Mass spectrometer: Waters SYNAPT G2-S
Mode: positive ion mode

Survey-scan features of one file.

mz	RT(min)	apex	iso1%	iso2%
202.016	1.01	9.8e2	-	-
122.023	1.01	8.3e2	-	-
191.022	1.01	7.8e2	-	-
367.135	1.01	6.5e2	-	-
415.035	1.01	5.7e2	-	-
411.176	1.01	5.1e2	-	-
181.108	1.03	1.6e3	-	-
413.119	1.03	1.2e3	-	-
135.055	1.03	1.1e3	-	-
249.134	1.03	9.0e2	-	-
325.952	1.03	8.9e2	-	-
143.033	1.03	8.7e2	-	-
266.932	1.03	6.0e2	-	-
379.167	1.03	5.8e2	-	-
310.960	1.03	5.1e2	-	-
164.081	1.03	5.1e2	-	-
213.123	1.05	1.8e3	-	-
169.069	1.05	5.9e2	-	-
168.102	1.05	5.9e2	-	-
190.086	1.07	2.4e3	-	-
265.155	1.07	9.5e2	-	-
189.127	1.07	9.2e2	-	-
308.131	1.07	7.1e2	-	-
297.144	1.07	7.1e2	-	-
240.098	1.07	7.0e2	-	-
241.272	1.07	6.5e2	-	-
238.108	1.07	6.4e2	-	-
177.065	1.07	5.0e2	-	-
337.037	1.08	1.4e3	-	-
177.102	1.08	9.5e2	-	-
433.158	1.08	7.0e2	-	-
257.079	1.08	5.3e2	-	-
251.033	1.11	7.7e2	-	-
779.148	1.11	6.9e2	-	-
109.048	1.11	6.0e2	-	-
268.299	1.13	2.1e3	-	-
212.103	1.13	1.2e3	-	-
305.302	1.13	1.2e3	-	-
295.078	1.13	1.1e3	-	-
613.179	1.13	9.3e2	45	-
253.061	1.13	9.0e2	-	-
336.104	1.13	7.3e2	-	-
449.133	1.13	5.7e2	-	-
375.037	1.13	5.3e2	-	-
288.216	1.13	5.0e2	-	-
388.393	1.15	9.7e2	-	-
359.124	1.15	5.8e2	-	-
191.008	1.15	5.3e2	-	-
687.200	1.16	1.5e3	-	-
262.110	1.16	1.4e3	-	-
139.086	1.16	1.3e3	-	-
146.071	1.16	1.3e3	-	-
536.163	1.16	1.2e3	-	-
341.926	1.16	8.5e2	-	-
120.080	1.16	7.9e2	-	-
156.112	1.16	7.0e2	-	-
162.091	1.16	5.3e2	-	-
224.064	1.16	5.2e2	-	-
611.182	1.18	2.5e3	-	-
175.126	1.18	1.9e3	-	-
329.157	1.18	1.7e3	-	-
345.130	1.18	1.4e3	24	-
185.080	1.18	1.2e3	-	-
369.115	1.18	8.1e2	-	-
185.092	1.18	8.0e2	-	-
268.969	1.18	7.3e2	-	-
351.102	1.18	7.0e2	-	-
195.028	1.18	6.5e2	-	-
175.034	1.18	5.7e2	-	-
340.059	1.18	5.7e2	-	-
393.151	1.18	5.0e2	-	-
284.330	1.20	2.2e3	-	-
612.180	1.20	1.9e3	-	-
225.006	1.20	7.0e2	-	-
385.088	1.20	6.6e2	-	-
209.091	1.20	6.4e2	-	-
538.160	1.20	5.5e2	-	-
194.190	1.21	2.8e3	-	-
240.268	1.21	2.7e3	-	-
265.079	1.21	2.3e3	-	-
300.917	1.21	2.1e3	-	-
127.050	1.21	1.7e3	-	-
327.140	1.21	1.5e3	-	-
343.114	1.21	1.4e3	-	-
284.943	1.21	1.3e3	-	-
281.051	1.21	1.1e3	-	-
151.086	1.21	9.0e2	-	-
326.377	1.21	7.5e2	-	-
231.042	1.21	6.7e2	-	-
317.038	1.23	2.6e3	20	27
182.079	1.23	1.9e3	-	-
459.474	1.23	1.7e3	20	-
213.069	1.23	8.5e2	-	-
133.076	1.23	7.7e2	-	-
537.164	1.23	7.3e2	-	-
217.081	1.23	5.7e2	-	-
261.124	1.23	5.3e2	-	-
239.138	1.25	2.7e3	-	-
163.086	1.25	2.1e3	-	-
184.108	1.25	1.8e3	-	-
134.060	1.25	1.8e3	-	-
170.081	1.25	1.6e3	-	-
149.071	1.25	1.6e3	-	-
134.096	1.25	1.5e3	-	-
313.070	1.25	1.5e3	-	-
487.505	1.25	1.3e3	-	-
339.103	1.25	9.9e2	-	-
369.000	1.25	9.7e2	-	-
261.120	1.25	8.0e2	-	-
220.064	1.25	7.2e2	-	-
212.091	1.25	6.8e2	-	-
193.086	1.25	6.6e2	-	-
355.077	1.25	6.0e2	-	-
164.091	1.25	6.0e2	-	-
310.200	1.25	5.8e2	-	-
375.006	1.25	5.7e2	-	-
516.540	1.25	5.5e2	-	-
251.090	1.27	2.8e3	-	-
310.165	1.27	2.4e3	-	-
187.123	1.27	1.6e3	-	-
236.091	1.27	1.2e3	-	-
251.064	1.27	1.1e3	-	-
613.182	1.27	9.0e2	-	-
282.119	1.27	8.6e2	-	-
353.026	1.27	8.6e2	-	-
158.026	1.27	8.4e2	-	-
106.065	1.27	7.9e2	-	-
121.076	1.27	7.9e2	-	-
298.067	1.27	7.6e2	-	-
230.248	1.27	7.5e2	-	-
130.065	1.27	6.8e2	-	-
192.112	1.27	6.3e2	-	-
705.129	1.27	6.2e2	-	-
276.084	1.27	5.9e2	-	-
285.334	1.27	5.6e2	-	-
247.136	1.27	5.5e2	-	-
346.168	1.27	5.3e2	-	-
220.106	1.27	5.3e2	-	-
226.144	1.27	5.1e2	-	-
303.135	1.27	5.1e2	-	-
137.070	1.27	5.0e2	-	-
125.047	1.28	2.5e3	-	-
208.097	1.28	1.5e3	-	-
248.114	1.28	1.2e3	-	-
390.980	1.28	1.1e3	-	-
126.055	1.28	9.0e2	-	-
406.955	1.28	8.5e2	-	-
355.172	1.28	7.6e2	-	-
256.153	1.28	7.0e2	-	-
158.117	1.28	6.4e2	-	-
244.154	1.28	5.1e2	-	-
107.060	1.28	4.9e2	-	-
172.040	1.30	2.8e3	-	-
112.075	1.30	2.0e3	-	-
112.087	1.30	1.9e3	-	-
197.092	1.30	1.5e3	-	-
351.103	1.30	1.4e3	-	-
357.028	1.30	1.3e3	-	-
142.097	1.30	1.1e3	-	-
223.143	1.30	1.0e3	-	-
365.156	1.30	1.0e3	-	-
356.242	1.30	8.9e2	-	-
345.187	1.30	8.2e2	-	-
265.140	1.30	6.4e2	-	-
361.162	1.30	6.2e2	-	-
334.011	1.30	5.4e2	-	-
299.108	1.30	5.1e2	-	-
128.107	1.30	5.1e2	-	-
113.034	1.30	5.0e2	-	-
367.078	1.32	2.6e3	-	-
226.068	1.32	2.6e3	12	-
314.040	1.32	2.4e3	-	-
329.192	1.32	2.3e3	23	-
194.117	1.32	2.0e3	-	-
245.095	1.32	1.8e3	-	-
113.071	1.32	1.6e3	-	-
198.125	1.32	1.3e3	-	-
381.130	1.32	1.3e3	-	-
228.123	1.32	1.3e3	-	-
225.122	1.32	9.9e2	-	-
145.076	1.32	9.3e2	-	-
427.170	1.32	9.0e2	-	-
371.145	1.32	8.7e2	-	-
265.115	1.32	8.2e2	-	-
349.984	1.32	8.1e2	-	-
461.176	1.32	7.9e2	-	-
473.215	1.32	7.0e2	-	-
172.133	1.32	5.7e2	-	-
116.071	1.32	5.0e2	-	-
279.157	1.32	4.9e2	-	-
251.150	1.33	1.7e3	-	-
345.166	1.33	1.7e3	-	-
124.991	1.33	1.0e3	-	-
402.097	1.33	8.9e2	-	-
237.134	1.33	8.6e2	-	-
320.065	1.33	5.6e2	-	-
359.110	1.33	5.6e2	-	-
126.066	1.33	5.5e2	-	-
403.135	1.35	2.3e3	-	-
242.102	1.35	1.5e3	-	-
155.117	1.35	1.2e3	-	-
373.125	1.35	1.1e3	-	-
352.079	1.35	7.1e2	-	-
194.092	1.35	6.8e2	-	-
136.028	1.35	6.4e2	-	-
427.099	1.35	5.9e2	-	-
389.156	1.35	5.1e2	-	-
136.087	1.38	2.6e3	-	-
121.064	1.38	1.4e3	-	-
170.092	1.38	1.4e3	-	-
387.161	1.38	1.3e3	-	-
219.008	1.38	8.1e2	-	-
193.072	1.38	7.9e2	-	-
284.149	1.38	6.6e2	-	-
242.042	1.38	5.8e2	-	-
216.123	1.38	4.9e2	-	-
155.010	1.40	1.8e3	-	-
289.033	1.40	8.2e2	-	-
401.117	1.40	5.7e2	-	-
301.123	1.40	5.3e2	-	-
317.100	1.40	5.2e2	-	-
232.095	1.40	4.9e2	-	-
264.040	1.41	1.5e3	-	-
203.034	1.41	1.5e3	-	-
433.064	1.41	1.4e3	-	-
256.961	1.41	1.3e3	-	-
248.066	1.41	1.0e3	-	-
315.104	1.41	8.6e2	-	-
375.097	1.41	7.9e2	-	-
240.987	1.41	7.7e2	-	-
164.070	1.41	7.5e2	-	-
156.084	1.41	7.3e2	-	-
380.093	1.41	7.0e2	-	-
399.103	1.41	6.7e2	-	-
286.089	1.41	6.4e2	-	-
289.058	1.41	5.8e2	-	-
286.107	1.41	5.6e2	-	-
292.035	1.41	5.6e2	-	-
180.088	1.43	2.4e3	-	-
374.120	1.43	1.5e3	-	-
396.068	1.43	1.5e3	-	-
157.097	1.43	1.3e3	-	-
252.084	1.43	1.2e3	-	-
294.109	1.43	1.1e3	-	-
178.097	1.43	1.1e3	-	-
331.077	1.43	1.0e3	-	-
179.081	1.43	9.7e2	-	-
231.141	1.43	8.5e2	-	-
150.066	1.43	8.4e2	-	-
148.076	1.43	8.1e2	-	-
275.126	1.43	7.7e2	-	-
206.154	1.43	7.1e2	-	-
153.127	1.43	5.5e2	-	-
278.136	1.45	1.8e3	18	-
195.076	1.45	1.3e3	-	-
212.164	1.45	8.2e2	-	-
238.106	1.45	7.8e2	-	-
316.120	1.45	7.2e2	-	-
395.109	1.45	7.1e2	-	-
417.090	1.45	7.0e2	-	-
239.103	1.45	6.5e2	-	-
178.050	1.45	6.4e2	-	-
358.147	1.45	5.9e2	-	-
368.206	1.45	5.7e2	-	-
276.124	1.45	5.2e2	-	-
367.136	1.45	5.0e2	-	-
122.023	1.47	1.9e3	-	-
142.068	1.47	1.1e3	-	-
151.123	1.47	9.9e2	-	-
417.116	1.47	9.6e2	-	-
327.190	1.47	7.6e2	-	-
198.076	1.47	7.3e2	-	-
349.986	1.47	6.8e2	-	-
158.117	1.47	6.7e2	-	-
168.102	1.47	6.6e2	-	-
286.200	1.47	6.3e2	-	-
285.077	1.47	5.8e2	-	-
269.303	1.47	5.4e2	-	-
226.143	1.47	5.3e2	-	-
273.084	1.47	4.9e2	-	-
266.137	1.48	1.8e3	-	-
218.117	1.48	1.0e3	-	-
212.102	1.48	9.2e2	-	-
256.154	1.48	9.0e2	-	-
211.107	1.48	7.1e2	-	-
252.106	1.48	6.8e2	-	-
161.071	1.48	5.7e2	-	-
252.123	1.48	5.5e2	-	-
192.101	1.48	5.3e2	-	-
254.139	1.48	5.3e2	-	-
170.081	1.50	1.8e3	-	-
173.092	1.50	1.7e3	-	-
150.091	1.50	1.7e3	-	-
175.086	1.50	1.4e3	-	-
143.081	1.50	1.1e3	-	-
228.099	1.50	1.1e3	-	-
180.102	1.50	1.0e3	-	-
126.022	1.50	7.7e2	-	-
185.091	1.50	5.5e2	-	-
313.134	1.50	5.5e2	-	-
111.091	1.50	5.3e2	-	-
240.268	1.52	2.4e3	-	-
362.368	1.52	2.3e3	-	-
268.299	1.52	2.0e3	-	-
394.148	1.52	1.9e3	28	-
305.302	1.52	1.2e3	-	-
251.102	1.52	1.0e3	-	-
195.102	1.52	9.1e2	-	-
439.171	1.52	8.7e2	-	-
835.238	1.52	8.1e2	-	-
448.134	1.52	8.1e2	-	-
109.076	1.52	7.3e2	-	-
127.086	1.52	7.2e2	-	-
214.107	1.52	6.8e2	-	-
154.051	1.52	6.4e2	-	-
205.133	1.52	5.9e2	-	-
143.031	1.52	5.1e2	-	-
323.108	1.52	5.0e2	-	-
226.180	1.52	5.0e2	-	-
135.092	1.53	2.8e3	-	-
459.474	1.53	1.7e3	17	-
234.148	1.53	1.7e3	-	-
156.102	1.53	1.6e3	-	-
423.197	1.53	1.1e3	35	-
254.101	1.53	1.1e3	-	-
176.070	1.53	9.8e2	-	-
325.148	1.53	7.3e2	-	-
613.181	1.53	6.9e2	-	-
128.082	1.53	6.3e2	-	-
516.541	1.53	6.0e2	-	-
250.143	1.53	5.8e2	-	-
208.133	1.53	5.8e2	-	-
123.079	1.55	2.0e3	-	-
132.101	1.55	1.9e3	-	-
310.077	1.55	1.4e3	-	-
159.007	1.55	9.9e2	-	-
211.144	1.55	8.1e2	-	-
194.117	1.55	6.8e2	-	-
195.085	1.55	5.9e2	-	-
241.101	1.55	5.6e2	-	-
189.078	1.55	5.6e2	-	-
180.066	1.55	4.9e2	-	-
167.070	1.55	4.9e2	-	-
170.118	1.57	2.6e3	-	-
188.128	1.57	1.8e3	-	-
208.097	1.57	1.8e3	-	-
687.199	1.57	1.2e3	-	-
208.169	1.57	1.0e3	-	-
300.083	1.57	1.0e3	-	-
262.110	1.57	8.4e2	-	-
551.630	1.57	7.9e2	-	-
344.243	1.57	6.8e2	-	-
229.155	1.57	6.6e2	-	-
263.096	1.57	6.1e2	-	-
355.069	1.57	6.0e2	-	-
186.149	1.57	5.3e2	-	-
136.050	1.57	5.2e2	-	-
219.138	1.57	5.0e2	-	-
244.118	1.59	2.5e3	-	-
325.088	1.59	2.1e3	-	-
137.107	1.59	1.7e3	-	-
147.091	1.59	1.6e3	-	-
186.088	1.59	1.3e3	-	-
487.505	1.59	1.2e3	-	-
705.130	1.59	1.1e3	-	-
270.095	1.59	1.1e3	-	-
230.114	1.59	9.3e2	-	-
779.148	1.59	8.9e2	-	-
326.378	1.59	6.1e2	-	-
272.111	1.59	6.1e2	-	-
350.084	1.59	5.7e2	-	-
366.058	1.59	5.3e2	-	-
186.112	1.59	5.1e2	-	-
332.116	1.59	5.1e2	-	-
197.103	1.60	1.9e3	-	-
284.110	1.60	1.9e3	-	-
371.073	1.60	1.5e3	-	-
402.283	1.60	1.3e3	-	-
341.062	1.60	1.2e3	-	-
273.093	1.60	1.1e3	-	-
281.050	1.60	8.3e2	-	-
339.083	1.60	7.9e2	-	-
160.097	1.60	7.3e2	-	-
537.163	1.60	5.8e2	-	-
194.154	1.60	5.6e2	-	-
203.118	1.60	5.4e2	-	-
178.122	1.60	5.3e2	-	-
124.086	1.60	5.0e2	-	-
163.123	1.62	2.6e3	-	-
271.059	1.62	1.5e3	-	-
355.098	1.62	1.5e3	-	-
242.138	1.62	9.6e2	-	-
229.119	1.62	8.4e2	-	-
215.069	1.62	8.0e2	-	-
191.118	1.62	6.7e2	-	-
205.098	1.62	5.5e2	-	-
120.044	1.62	5.2e2	-	-
249.149	1.62	5.0e2	-	-
137.046	1.65	2.1e3	-	-
243.065	1.65	2.0e3	-	-
